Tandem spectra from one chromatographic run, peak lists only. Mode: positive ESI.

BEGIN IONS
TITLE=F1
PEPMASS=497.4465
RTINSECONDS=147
89.0606 19
90.0648 4
133.0852 27
134.0890 10
177.1117 18
178.1163 6
195.1249 4
239.1470 4
240.1525 4
283.1746 100
284.1778 89
377.2096 2
480.3963 54
END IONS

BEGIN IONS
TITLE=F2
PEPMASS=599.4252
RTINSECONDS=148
89.0651 2
219.1769 7
336.1967 2
377.0798 15
397.2234 4
457.1521 8
479.1922 17
495.2298 2
531.2932 2
539.1572 26
539.1855 7
539.3330 18
599.4255 100
END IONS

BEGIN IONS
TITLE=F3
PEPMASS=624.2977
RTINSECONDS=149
88.1116 67
207.0341 20
479.1969 55
479.2155 37
479.2386 7
520.1754 16
563.2131 16
564.1622 24
564.1857 100
564.2403 8
607.2047 8
END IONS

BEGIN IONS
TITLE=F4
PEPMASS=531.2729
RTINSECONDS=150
91.0538 1
111.0498 1
117.0744 1
119.0859 37
133.0625 9
135.0797 2
217.1264 1
235.1476 5
237.1646 2
251.1497 1
263.1269 6
307.1227 4
383.1935 1
397.1985 11
411.1699 7
496.3729 2
529.5873 2
531.2757 100
END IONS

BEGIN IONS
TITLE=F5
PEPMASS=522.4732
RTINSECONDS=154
88.1130 37
147.0176 2
321.0318 3
323.0302 1
323.0441 3
377.1017 2
378.0844 1
378.0959 3
378.1151 3
379.0980 10
435.1653 9
449.1108 3
504.3964 3
505.2169 5
505.2462 14
522.4709 100
END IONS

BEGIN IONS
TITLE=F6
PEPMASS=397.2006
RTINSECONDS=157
95.0520 11
107.0849 12
119.0874 100
133.0619 9
133.0674 14
135.0878 9
157.0978 20
171.1196 15
199.1078 22
232.9596 6
256.9604 44
263.1315 32
END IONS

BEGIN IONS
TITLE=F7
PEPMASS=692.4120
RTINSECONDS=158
119.0867 9
133.0658 7
259.1652 7
295.1160 5
545.2473 17
563.2708 11
632.1678 7
632.1903 5
660.2910 7
675.3870 100
692.4161 53
END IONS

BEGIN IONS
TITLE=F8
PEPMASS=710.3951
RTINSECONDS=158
74.0987 14
505.4284 3
525.1912 1
581.2152 2
581.2321 8
581.2510 2
581.2724 2
637.2880 9
637.3190 13
650.1471 23
710.3907 100
END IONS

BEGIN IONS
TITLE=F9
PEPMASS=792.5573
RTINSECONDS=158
185.1860 7
415.2407 9
637.3174 7
659.2922 7
775.5278 100
792.5648 35
END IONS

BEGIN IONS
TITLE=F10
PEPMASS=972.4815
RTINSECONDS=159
525.1807 3
581.2405 16
637.3044 100
638.3076 10
654.3321 26
655.3339 3
972.4771 16
END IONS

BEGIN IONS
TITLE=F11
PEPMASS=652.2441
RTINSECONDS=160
635.2939 100
637.2957 24
END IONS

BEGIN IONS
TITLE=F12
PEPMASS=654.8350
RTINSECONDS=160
337.0234 4
393.0856 4
469.1172 2
525.1784 10
526.1805 7
581.2425 34
582.2445 33
637.3047 68
638.3081 100
END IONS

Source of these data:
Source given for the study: Homo sapiens
Study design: Obese subfertile women underwent a very low energy diet with liquid meal replacement or standard dietary counseling and education. Plasma was profiled before and after the intervention to assess metabolic effects of weight reduction.
Study: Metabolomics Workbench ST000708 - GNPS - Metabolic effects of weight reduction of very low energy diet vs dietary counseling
